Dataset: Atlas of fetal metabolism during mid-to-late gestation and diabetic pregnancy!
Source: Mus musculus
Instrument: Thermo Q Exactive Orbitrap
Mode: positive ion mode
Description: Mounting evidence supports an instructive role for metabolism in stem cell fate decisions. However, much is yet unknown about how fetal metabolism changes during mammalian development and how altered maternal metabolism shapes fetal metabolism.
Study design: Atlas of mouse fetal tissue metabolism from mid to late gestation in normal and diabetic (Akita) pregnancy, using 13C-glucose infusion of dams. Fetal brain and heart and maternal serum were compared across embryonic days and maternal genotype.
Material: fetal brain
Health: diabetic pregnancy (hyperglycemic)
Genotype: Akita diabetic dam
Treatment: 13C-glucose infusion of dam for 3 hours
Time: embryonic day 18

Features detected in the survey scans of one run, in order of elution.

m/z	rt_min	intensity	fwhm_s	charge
236.8629	17.87	8.6e3	20	-
422.7754	17.87	7.6e3	37	-
294.8854	17.87	7.1e3	24	-
154.9178	17.87	6.5e3	27	-
212.9116	17.87	5.9e3	14	-
376.8018	17.87	5.8e3	23	-
139.0753	17.87	4.8e3	37	-
194.8768	17.92	3.2e4	41	-
152.9200	17.92	2.5e4	37	-
238.8908	17.92	1.8e4	51	-
316.8147	17.92	1.8e4	31	-
274.8579	17.92	1.8e4	31	-
174.8958	17.92	1.3e4	37	-
250.8965	17.92	1.1e4	31	-
410.8188	17.92	1.0e4	24	-
316.8678	17.92	7.6e3	17	-
235.9028	17.92	7.1e3	20	-
276.8557	17.92	6.4e3	14	-
282.8804	17.92	5.6e3	17	-
287.2210	17.92	4.7e3	38	-
218.8913	17.98	2.5e4	24	-
328.8734	17.98	8.4e3	17	-
220.8894	17.98	7.8e3	24	-
234.8696	18.04	3.1e4	24	-
258.8839	18.04	1.7e4	24	-
300.8409	18.04	1.5e4	28	-
394.8455	18.04	1.3e4	28	-
211.9569	18.04	1.3e4	35	-
222.9168	18.04	1.1e4	35	-
196.8782	18.04	1.1e4	24	-
200.9351	18.04	8.3e3	31	-
372.8629	18.04	7.7e3	20	-
454.8121	18.04	7.1e3	28	-
244.9248	18.04	6.7e3	24	-
228.0064	18.04	6.0e3	18	-
139.9779	18.04	4.7e3	17	-
284.2942	18.04	4.2e3	28	-
209.0686	18.09	7.6e4	66	1
142.0264	18.09	3.7e4	45	1
136.9461	18.09	2.3e4	38	-
289.9335	18.09	1.9e4	38	-
242.9100	18.09	1.3e4	35	-
234.9224	18.09	1.1e4	35	-
290.9175	18.09	1.1e4	32	-
235.9565	18.09	1.1e4	35	-
278.9117	18.09	7.2e3	28	-
350.8473	18.09	6.3e3	21	-
400.8810	18.09	6.0e3	214	-
308.8815	18.09	5.2e3	24	-
266.9068	18.09	4.9e3	17	-
184.9198	18.15	5.3e4	42	-
178.9028	18.15	3.3e4	35	-
202.9177	18.15	3.0e4	32	-
312.8994	18.15	1.4e4	39	-
250.8911	18.15	1.3e4	35	-
158.9219	18.15	1.3e4	38	-
219.9292	18.15	1.3e4	38	-
180.9039	18.15	1.3e4	32	-
378.8725	18.15	1.3e4	56	-
284.8667	18.15	1.2e4	32	-
218.0421	18.15	8.6e3	35	-
367.9106	18.15	8.4e3	81	-
212.9407	18.15	7.2e3	28	-
152.9236	18.15	5.8e3	21	-
186.9180	18.15	5.0e3	17	-
211.1692	18.15	4.3e3	24	-
218.8954	18.21	3.4e4	49	-
390.8766	18.21	1.4e4	53	-
356.8892	18.21	1.3e4	49	-
438.8387	18.21	1.1e4	119	-
312.8911	18.21	6.0e3	28	-
151.0865	18.21	4.9e3	28	-
129.0659	18.21	4.3e3	53	-
212.0588	18.27	3.5e4	25	-
212.1262	18.27	3.5e4	14	-
434.8673	18.27	1.3e4	49	-
212.1767	18.33	3.7e4	56	-
216.1594	18.33	4.1e3	32	-
117.1024	18.39	6.1e3	334	-
156.1382	18.39	4.4e3	74	-
91.0543	18.39	4.2e3	25	-
212.0115	18.45	3.1e4	28	-
84.0813	18.45	4.9e3	18	-
216.1229	18.51	4.8e3	35	-
330.2014	18.51	4.5e3	25	-
159.0075	18.57	4.3e3	32	-
321.9120	18.62	5.9e3	255	-
200.2009	18.62	5.6e3	97	-
196.1177	18.62	4.4e3	49	-
180.1017	18.62	3.9e3	28	-
106.9718	18.68	7.0e3	235	-
112.0759	18.68	4.6e3	53	-
139.0178	18.74	2.2e5	293	-
143.0395	18.74	2.1e5	310	1
164.0667	18.74	1.8e5	293	1
128.9535	18.74	1.3e5	156	-
197.0167	18.74	1.2e5	279	-
123.0404	18.74	1.1e5	306	1
273.9595	18.74	9.1e4	282	-
137.9837	18.74	6.9e4	279	-
136.0214	18.74	6.8e4	25	-
97.9917	18.74	6.4e4	296	-
198.0008	18.74	5.7e4	276	-
257.1530	18.74	5.3e4	296	-
297.9595	18.74	5.3e4	262	-
162.9289	18.74	5.3e4	282	-
120.9724	18.74	5.2e4	279	-
122.0064	18.74	5.1e4	282	-
180.0442	18.74	5.0e4	286	-
168.9459	18.74	4.9e4	146	-
186.9439	18.74	4.9e4	279	1
219.9825	18.74	4.8e4	272	-
202.9215	18.74	4.8e4	279	-
195.9826	18.74	4.6e4	275	-
374.9025	18.74	4.5e4	262	-
212.1295	18.74	4.4e4	67	-
274.9934	18.74	4.2e4	292	-
203.9555	18.74	4.2e4	279	-
251.9777	18.74	4.0e4	265	-
296.9254	18.74	3.7e4	269	-
142.0054	18.74	3.6e4	272	-
418.8923	18.74	3.5e4	262	-
378.8998	18.74	3.3e4	288	-
142.9480	18.74	3.1e4	190	-
340.9150	18.74	3.1e4	221	-
140.9713	18.74	3.0e4	272	-
76.0399	18.74	2.8e4	334	-
212.1031	18.74	2.8e4	272	-
212.0730	18.74	2.7e4	25	-
145.0187	18.74	2.6e4	320	-
274.9435	18.74	2.5e4	282	-
269.0041	18.74	2.4e4	275	-
136.9497	18.74	2.2e4	279	-
300.9226	18.74	2.0e4	265	-
196.9667	18.74	1.9e4	272	-
163.0327	18.74	1.9e4	275	-
162.0704	18.74	1.9e4	293	-
221.0166	18.74	1.9e4	180	-
157.0283	18.74	1.8e4	279	-
178.9685	18.74	1.8e4	269	-
268.8929	18.74	1.8e4	81	-
256.9831	18.74	1.7e4	258	-
226.9361	18.74	1.7e4	160	-
202.0683	18.74	1.6e4	163	-
212.1196	18.74	1.6e4	18	-
164.9299	18.74	1.5e4	146	-
362.8971	18.74	1.4e4	197	-
102.0133	18.74	1.4e4	286	-
422.8632	18.74	1.3e4	173	-
162.0452	18.74	1.3e4	313	-
406.8868	18.74	1.3e4	177	-
359.9212	18.74	1.2e4	262	-
228.9505	18.74	1.1e4	269	-
280.9832	18.74	1.1e4	221	-
240.0476	18.74	1.1e4	248	-
262.9377	18.74	1.0e4	214	-
226.0973	18.74	1.0e4	269	-
127.0754	18.74	1.0e4	337	-
184.9612	18.74	1.0e4	218	-
162.0759	18.74	9.8e3	337	-
234.9174	18.74	9.7e3	95	-
198.9616	18.74	9.7e3	217	-
538.8386	18.74	9.6e3	248	-
235.9774	18.74	9.4e3	53	-
200.1834	18.74	9.2e3	327	-
275.9776	18.74	9.2e3	265	-
384.9046	18.74	9.1e3	269	-
220.9249	18.74	9.1e3	125	-
217.9497	18.74	9.0e3	265	-
195.1419	18.74	8.9e3	299	-
190.1437	18.74	8.8e3	320	-
224.1280	18.74	8.7e3	320	-
296.0508	18.74	8.6e3	101	-
145.0970	18.74	8.6e3	245	-
180.9639	18.74	8.4e3	204	-
238.1796	18.74	8.4e3	225	-
245.0195	18.74	8.2e3	269	-
342.1693	18.74	8.1e3	330	-
352.9707	18.74	8.1e3	251	-
220.9191	18.74	8.1e3	262	-
306.9278	18.74	8.0e3	265	-
124.0039	18.74	8.0e3	129	-
250.9329	18.74	8.0e3	70	-
235.1171	18.74	7.8e3	296	-
313.9543	18.74	7.8e3	135	-
360.9016	18.74	7.6e3	241	-
432.2370	18.74	7.5e3	104	-
296.9174	18.74	7.4e3	63	-
134.0810	18.74	7.3e3	218	-
223.9797	18.74	7.2e3	262	-
201.1233	18.74	7.0e3	88	-
405.1987	18.74	7.0e3	90	-
89.0714	18.74	7.0e3	326	-
188.0917	18.74	6.9e3	60	-
206.9434	18.74	6.9e3	269	-
256.1747	18.74	6.1e3	275	-
223.9540	18.74	6.1e3	88	-
292.9075	18.74	5.9e3	39	-
199.0141	18.74	5.8e3	77	-
117.1389	18.74	5.7e3	35	-
